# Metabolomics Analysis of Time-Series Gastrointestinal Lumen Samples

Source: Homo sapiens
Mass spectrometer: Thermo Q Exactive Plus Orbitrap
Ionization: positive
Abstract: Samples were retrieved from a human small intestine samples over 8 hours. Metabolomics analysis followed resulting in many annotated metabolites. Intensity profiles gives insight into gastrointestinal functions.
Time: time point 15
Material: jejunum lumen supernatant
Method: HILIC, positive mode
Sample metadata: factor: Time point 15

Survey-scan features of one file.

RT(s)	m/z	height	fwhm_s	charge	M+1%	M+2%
293	149.1330	3.7e5	2	-	-	-
294	103.5731	2.5e6	5	-	-	-
294	77.0387	1.8e6	10	-	-	-
294	103.5753	1.6e6	5	-	-	-
294	108.3265	1.2e6	5	-	-	-
294	131.0859	7.7e5	5	-	-	-
294	103.8239	7.6e5	5	-	-	-
294	379.2966	6.8e5	2	-	-	-
294	95.0494	5.7e5	34	-	-	-
294	177.1280	5.1e5	2	-	-	-
294	286.2748	5.0e5	2	-	-	-
294	147.1172	4.0e5	5	-	-	-
294	105.0701	2.5e6	5	1	8	-
294	339.2691	2.1e6	5	-	-	-
294	115.0545	9.1e5	5	-	-	-
294	450.5061	8.2e5	3	-	-	-
294	133.1015	7.1e5	5	-	-	-
294	93.0701	6.1e5	4	-	-	-
294	161.1329	5.0e5	2	-	-	-
294	103.8261	4.9e5	5	-	-	-
294	175.1488	4.7e5	4	-	-	-
294	450.2648	4.4e5	3	-	-	-
294	121.1015	4.3e5	4	-	-	-
294	141.0702	4.0e5	4	-	-	-
294	119.0858	1.4e6	5	-	-	-
294	108.3288	7.2e5	5	-	-	-
294	321.2585	5.6e5	5	-	-	-
294	81.0701	4.9e5	3	-	-	-
294	99.9576	2.6e5	5	-	-	-
295	472.3043	2.0e6	9	1	33	-
295	494.3599	1.0e6	12	-	-	-
295	138.0917	7.9e5	20	-	-	-
295	266.1759	4.0e5	2	-	-	-
295	95.0857	3.9e5	6	-	-	-
295	493.3651	3.4e5	6	-	-	-
295	103.0545	2.7e5	6	-	-	-
296	214.0308	5.9e5	3	-	-	-
296	252.0873	3.9e5	2	-	-	-
296	177.0551	2.4e5	3	-	-	-
297	367.1297	1.1e6	5	-	-	-
